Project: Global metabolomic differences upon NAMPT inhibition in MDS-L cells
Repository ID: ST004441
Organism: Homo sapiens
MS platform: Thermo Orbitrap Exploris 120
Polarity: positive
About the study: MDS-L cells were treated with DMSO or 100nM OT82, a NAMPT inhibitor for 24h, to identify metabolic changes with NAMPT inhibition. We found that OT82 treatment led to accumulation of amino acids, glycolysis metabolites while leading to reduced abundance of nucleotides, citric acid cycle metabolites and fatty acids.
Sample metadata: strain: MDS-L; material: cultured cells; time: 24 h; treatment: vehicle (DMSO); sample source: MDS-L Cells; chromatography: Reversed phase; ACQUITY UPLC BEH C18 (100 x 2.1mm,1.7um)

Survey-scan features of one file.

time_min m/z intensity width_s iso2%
2.01 241.144 6.3e4 10 -
2.01 256.264 6.0e4 2 -
2.01 437.178 5.6e4 5 -
2.01 316.212 5.2e4 2 -
2.01 334.223 4.1e4 3 -
2.01 150.996 3.9e4 2 -
2.01 391.284 2.4e5 11 -
2.01 258.170 1.2e5 3 -
2.01 309.167 1.1e5 12 -
2.01 286.201 7.5e4 4 -
2.01 421.220 5.1e4 7 -
2.01 399.199 4.9e4 4 -
2.01 101.012 4.8e4 2 -
2.02 274.084 2.1e5 2 -
2.02 214.253 1.6e5 3 -
2.02 239.164 5.4e4 9 -
2.02 346.259 4.4e4 4 -
2.02 402.249 4.0e4 4 -
2.02 257.057 2.9e5 2 -
2.02 272.295 2.3e5 2 -
2.02 302.115 2.2e5 2 -
2.02 151.112 2.0e5 5 -
2.02 351.214 1.3e5 9 -
2.02 320.066 1.1e5 2 -
2.02 213.110 1.1e5 3 -
2.02 376.233 8.0e4 3 -
2.02 298.274 7.7e4 2 -
2.02 191.104 7.5e4 2 -
2.02 414.270 5.4e4 8 -
2.02 344.243 5.3e4 6 -
2.02 405.188 4.7e4 7 -
2.02 334.186 4.6e4 1 -
2.02 453.189 4.2e4 1 -
2.02 381.188 3.2e5 3 -
2.02 169.122 1.4e5 4 -
2.02 321.167 1.0e5 5 -
2.02 276.269 1.0e5 2 -
2.02 401.761 9.9e4 9 -
2.02 369.225 9.1e4 7 -
2.02 701.560 7.8e4 12 -
2.02 335.183 7.1e4 7 -
2.02 227.201 6.8e4 4 -
2.02 323.183 6.0e4 9 -
2.02 133.101 5.9e4 2 -
2.02 415.261 4.7e4 5 -
2.02 435.199 4.5e4 7 -
2.02 404.264 4.5e4 5 -
2.02 805.556 4.3e4 2 -
2.02 267.193 4.2e4 1 -
2.02 286.274 4.2e4 2 -
2.02 269.175 4.2e4 4 -
2.02 225.149 3.8e4 5 -
2.02 264.129 3.7e4 4 -
2.03 760.586 3.5e5 12 -
2.03 214.180 2.9e5 2 -
2.03 446.239 2.2e5 2 -
2.03 766.575 1.7e5 12 -
2.03 213.142 1.7e5 8 -
2.03 746.606 1.7e5 12 -
2.03 806.569 1.5e5 12 -
2.03 735.574 1.3e5 12 -
2.03 243.159 5.8e4 3 -
2.03 788.617 5.6e4 11 -
2.03 419.204 5.1e4 5 -
2.03 442.338 5.0e4 2 -
2.03 469.205 4.9e4 1 -
2.03 689.560 4.8e4 8 -
2.03 197.154 4.8e4 7 -
2.03 153.127 4.3e4 3 -
2.03 572.335 4.1e4 1 -
2.03 288.217 3.6e4 1 -
2.03 449.215 3.5e4 3 -
2.03 451.194 3.3e5 3 -
2.03 236.162 2.9e5 2 -
2.03 370.295 1.6e5 2 -
2.03 438.298 1.5e5 3 -
2.03 209.154 1.3e5 2 -
2.03 258.206 1.3e5 2 -
2.03 193.121 5.5e4 1 -
2.03 676.547 5.4e4 6 -
2.03 431.756 4.9e4 5 -
2.03 253.180 4.8e4 4 -
2.03 388.269 4.2e4 3 -
2.03 420.258 4.0e4 4 -
2.03 358.223 3.9e4 2 -
2.04 263.125 3.0e5 4 -
2.04 227.164 2.4e5 2 -
2.04 784.586 2.1e5 12 -
2.04 397.325 8.4e4 11 -
2.04 377.193 5.6e4 6 -
2.04 197.115 5.2e4 4 -
2.04 415.194 4.7e4 2 -
2.04 787.605 4.7e4 8 -
2.04 311.222 4.1e4 5 -
2.04 340.231 4.1e4 1 -
2.04 435.235 3.9e4 4 -
2.04 311.184 3.6e4 2 -
2.04 308.890 3.5e4 5 -
2.04 361.162 3.5e4 2 -
2.04 726.561 1.9e5 11 -
2.04 704.524 1.4e5 12 -
2.04 756.554 1.3e5 11 -
2.04 720.591 1.0e5 12 -
2.04 474.270 9.2e4 3 -
2.04 125.096 8.6e4 3 -
2.04 246.152 8.5e4 1 -
2.04 214.601 7.9e4 2 -
2.04 379.209 5.2e4 4 -
2.04 294.227 3.9e4 1 -
2.04 411.236 3.8e4 3 -
2.04 224.992 3.5e4 2 -
2.05 258.279 3.9e5 2 -
2.05 782.570 3.7e5 12 -
2.05 313.237 3.0e5 2 -
2.05 734.570 2.8e5 12 -
2.05 706.539 2.6e5 11 -
2.05 213.600 1.8e5 2 -
2.05 322.186 1.4e5 2 -
2.05 318.300 1.2e5 2 -
2.05 375.212 1.1e5 3 -
2.05 302.284 1.1e5 2 -
2.05 277.128 1.0e5 2 -
2.05 235.130 1.0e5 3 -
2.05 195.138 9.1e4 2 -
2.05 792.591 9.0e4 12 -
2.05 240.232 6.3e4 2 -
2.05 234.114 5.4e4 1 -
2.05 690.544 5.4e4 10 -
2.05 277.216 5.3e4 1 -
2.05 333.167 4.3e4 4 -
2.05 418.280 4.0e4 2 -
2.05 465.246 4.0e4 3 -
2.05 752.521 4.0e4 4 -
2.05 230.175 3.8e4 1 -
2.05 416.264 3.7e4 2 -
2.05 327.142 1.6e5 2 -
2.05 405.285 1.5e5 2 -
2.05 350.217 7.4e4 1 -
2.05 316.285 6.0e4 2 -
2.05 391.209 4.6e4 5 -
2.05 374.882 4.4e4 5 -
2.05 702.563 3.4e4 5 -
2.06 395.204 4.1e5 3 -
2.06 399.764 3.8e5 14 -
2.06 90.009 2.1e5 4 -
2.06 393.740 2.0e5 14 -
2.06 158.964 1.5e5 5 -
2.06 341.157 6.8e4 3 -
2.06 355.211 5.9e4 4 -
2.06 451.230 5.1e4 7 -
2.06 316.248 3.4e4 3 -
2.06 113.071 4.0e5 1 -
2.06 85.076 3.8e5 2 -
2.06 228.269 3.5e5 3 -
2.06 769.557 1.1e5 12 -
2.06 110.071 9.3e4 3 -
2.06 199.169 6.2e4 2 -
2.06 347.219 4.9e4 3 -
2.06 319.225 4.1e4 4 -
2.06 155.143 3.5e4 2 -
2.07 211.133 1.4e5 5 -
2.07 293.172 1.1e5 4 -
2.07 329.270 6.7e4 3 -
2.07 247.178 6.7e4 1 -
2.07 393.298 4.4e4 5 -
2.07 783.573 1.7e5 13 -
2.07 282.279 1.1e5 2 -
2.07 349.199 8.2e4 6 -
2.07 257.172 7.3e4 2 -
2.07 321.204 7.1e4 4 -
2.07 149.023 5.4e4 3 -
2.07 383.259 4.7e4 6 -
2.07 836.617 3.8e4 2 -
2.07 835.605 3.3e4 1 -
2.07 725.557 4.3e5 12 -
2.07 385.183 1.3e5 2 -
2.07 348.326 1.1e5 2 -
2.07 465.210 9.4e4 3 -
2.07 747.610 8.1e4 9 -
2.07 265.177 7.5e4 2 -
2.07 270.316 7.3e4 2 -
2.07 407.250 6.2e4 5 -
2.07 163.075 5.3e4 1 -
2.07 347.183 5.3e4 4 -
2.07 727.570 4.7e4 9 -
2.07 210.185 4.5e4 1 -
2.07 321.240 3.9e4 5 -
2.07 508.857 3.6e4 2 -
2.07 720.553 3.0e4 2 -
2.08 810.602 2.3e5 12 -
2.08 69.070 1.0e5 1 -
2.08 136.022 9.6e4 3 -
2.08 807.573 8.9e4 12 -
2.08 143.143 5.9e4 2 -
2.08 199.130 5.4e4 1 -
2.08 408.258 4.6e4 4 -
2.08 738.543 4.2e4 5 -
2.08 312.290 1.9e5 2 -
2.08 242.284 1.4e5 4 -
2.08 273.254 1.3e5 2 -
2.08 265.141 1.2e5 3 -
2.08 767.578 9.5e4 12 -
2.08 374.327 8.9e4 1 -
2.09 316.321 3.2e5 2 -
2.09 266.152 1.1e5 2 -
2.09 223.169 9.2e4 5 -
2.09 269.211 8.4e4 4 -
2.09 272.222 7.9e4 2 -
2.09 272.295 2.5e5 3 -
2.09 211.169 1.6e5 2 -
2.09 76.200 1.3e5 2 -
2.09 332.316 1.0e5 1 -
2.09 794.606 8.1e4 12 -
2.09 430.840 6.3e4 6 -
2.10 212.237 3.9e5 2 -
2.10 255.159 2.5e5 1 -
2.10 746.571 2.3e5 10 -
2.10 761.589 2.1e5 12 -
2.10 112.520 1.8e5 2 -
2.10 191.164 1.8e5 2 -
2.10 134.097 1.2e5 1 -
2.10 193.159 1.1e5 2 -
2.10 306.894 1.0e5 7 -
2.10 263.162 9.4e4 3 -
2.10 420.885 9.3e4 6 -
2.10 653.598 8.9e4 2 -
2.10 173.154 8.0e4 2 -
2.10 702.544 7.6e4 9 -
2.10 769.593 5.9e4 11 -
2.10 500.379 5.6e4 2 -
2.10 224.992 5.5e4 3 -
2.10 200.000 5.5e4 6 -
2.10 754.536 3.7e5 10 -
2.10 400.266 2.1e5 12 -
2.10 406.748 1.9e5 6 -
2.10 730.539 1.9e5 12 -
2.10 407.756 1.8e5 2 -
2.10 772.586 1.1e5 9 -
2.10 394.242 1.0e5 12 -
2.10 716.559 1.0e5 11 -
2.10 131.904 1.0e5 3 -
2.10 223.064 1.0e5 1 -
2.10 248.170 9.8e4 12 -
2.10 352.898 9.5e4 6 -
2.10 418.748 8.5e4 6 -
2.10 80.948 7.4e4 4 -
2.10 175.148 7.4e4 2 -
2.10 133.033 7.3e4 3 -
2.10 119.029 7.2e4 2 -
2.10 753.562 7.1e4 12 -
2.10 362.853 6.9e4 4 -
2.10 134.095 6.5e4 2 -
2.10 283.263 6.4e4 3 -
2.10 705.527 6.4e4 10 -
2.10 736.577 6.0e4 3 -
2.10 742.575 6.0e4 10 -
2.10 279.232 5.6e4 3 -
2.10 105.520 5.3e4 9 -
2.10 281.248 5.2e4 7 -
2.10 196.017 4.3e4 6 -
2.10 268.188 4.2e4 2 -
2.11 113.071 4.9e5 1 -
2.11 130.533 4.1e5 21 -
2.11 780.553 3.3e5 10 -
2.11 352.291 2.7e5 11 -
2.11 101.071 2.5e5 2 -
2.11 409.220 2.2e5 2 -
2.11 811.605 1.8e5 6 -
2.11 99.055 1.8e5 2 -
2.11 744.555 1.5e5 10 -
2.11 786.600 1.3e5 2 -
2.11 675.544 1.2e5 12 -
2.11 88.076 1.1e5 6 -
2.11 707.542 1.1e5 12 -
2.11 338.305 1.0e5 3 -
2.11 184.073 9.6e4 2 -
2.11 788.558 9.1e4 7 -
2.11 757.557 8.8e4 8 -
2.11 764.559 8.7e4 7 -
2.11 337.235 7.5e4 10 -
2.11 728.521 7.5e4 10 -
2.11 249.146 6.5e4 8 -
2.11 130.905 6.4e4 5 -
2.11 763.605 6.3e4 12 -
2.11 102.034 6.2e4 5 -
2.11 790.575 5.8e4 7 -
2.11 721.594 5.8e4 7 -
2.11 238.907 5.7e4 12 -
2.11 808.586 2.5e5 12 -
2.11 416.352 2.3e5 2 -
2.11 177.164 1.4e5 2 -
2.11 768.590 1.4e5 12 -
2.11 327.215 1.2e5 6 -
2.11 785.589 1.2e5 11 -
2.11 139.112 1.1e5 2 -
2.11 830.568 9.4e4 8 -
2.11 833.588 7.9e4 9 -
2.11 834.602 7.1e4 11 -
2.11 131.035 6.9e4 4 -
2.11 822.524 6.2e4 8 -
2.11 67.042 6.2e4 5 -
2.11 167.143 4.4e4 3 -
2.11 137.987 4.4e4 4 -
2.11 795.609 4.3e4 3 -
2.11 398.327 4.7e5 2 -
2.11 295.227 2.8e5 2 -
2.11 768.554 2.1e5 13 -
2.11 752.559 1.5e5 11 -
2.11 718.539 1.3e5 11 -
2.11 151.075 1.2e5 2 -
2.11 153.127 7.8e4 2 -
2.11 770.565 5.5e4 2 -
2.11 411.740 5.1e4 4 -
2.11 726.543 4.7e4 6 -
2.11 230.140 4.3e4 2 -
2.11 367.209 4.3e4 2 -
2.11 143.959 4.2e4 2 -
2.12 184.986 4.3e5 3 -
2.12 279.093 3.8e5 2 -
2.12 216.923 2.8e5 9 -
2.12 313.238 2.4e5 1 -
2.12 301.076 1.5e5 1 -
2.12 213.601 1.1e5 1 -
2.12 171.138 1.1e5 5 -
2.12 218.920 9.8e4 7 -
2.12 185.154 7.8e4 2 -
2.12 375.212 7.6e4 2 -
2.12 794.569 7.5e4 8 -
2.12 112.112 7.1e4 7 -
2.12 151.112 6.0e4 2 -
2.12 283.191 5.6e4 2 -
2.12 213.185 4.4e4 1 -
2.12 369.225 4.0e4 2 -
2.12 242.925 3.5e4 5 -
2.12 348.326 1.8e5 2 -
2.12 192.138 1.3e5 2 -
2.12 439.200 1.2e5 1 -
2.12 305.172 5.8e4 2 -
2.12 595.015 5.6e4 2 -
2.12 101.509 4.7e4 2 -
2.12 294.240 4.4e4 1 -
2.12 796.526 3.9e4 2 -
2.12 131.162 3.8e4 3 -
2.12 379.247 3.3e4 2 -
2.12 419.241 3.3e4 2 -
2.12 273.097 3.3e4 2 -
2.13 448.291 1.6e5 18 -
2.13 272.258 1.1e5 2 -
2.13 323.183 8.7e4 2 -
2.13 508.857 7.2e4 2 -
2.13 407.250 5.8e4 3 -
2.13 168.919 5.4e4 3 -
2.13 593.017 5.0e4 1 -
2.13 197.154 4.8e4 2 -
2.13 226.012 4.6e4 1 -
2.13 120.026 4.6e4 4 -
2.13 241.180 3.4e4 2 -
2.13 344.215 2.9e4 2 -
2.13 374.882 2.9e4 2 -
2.13 99.014 2.5e5 4 -
2.13 493.241 1.2e5 2 -
2.13 832.585 1.0e5 10 -
2.13 804.552 9.9e4 8 -
2.13 294.865 9.0e4 11 -
2.13 217.105 6.6e4 9 -
2.13 405.239 5.8e4 4 -
2.13 181.122 4.6e4 2 -
2.13 108.023 4.4e4 3 -
2.13 408.258 4.4e4 3 -
2.13 441.209 4.1e4 2 -
2.13 435.235 3.9e4 1 -
2.13 165.091 3.5e4 2 -
2.13 391.209 3.5e4 2 -
2.13 812.609 3.5e4 1 -
2.13 381.243 3.3e4 1 -
2.13 200.996 3.1e4 2 -
2.13 141.102 3.0e4 3 -
2.13 296.863 3.0e4 2 -
2.14 362.926 2.2e5 6 -
2.14 446.311 1.4e5 2 -
2.14 274.201 1.1e5 2 -
2.14 225.149 8.9e4 2 -
2.14 439.210 8.8e4 2 -
2.14 498.901 8.3e4 7 -
2.14 297.133 7.7e4 4 -
2.14 383.243 7.0e4 2 -
2.14 257.175 6.1e4 2 -
2.14 302.233 4.9e4 3 -
2.14 445.314 3.6e4 3 -
2.14 256.300 1.9e5 4 -
2.14 418.280 1.5e5 2 -
2.14 112.520 8.6e4 2 -
2.14 291.157 8.1e4 4 -
2.14 610.185 8.1e4 8 -
2.14 322.259 6.3e4 3 -
2.14 307.188 4.3e4 2 -
2.15 299.183 3.5e5 4 -
2.15 327.008 1.8e5 2 -
2.15 329.005 1.7e5 2 -
2.15 372.882 1.4e5 9 -
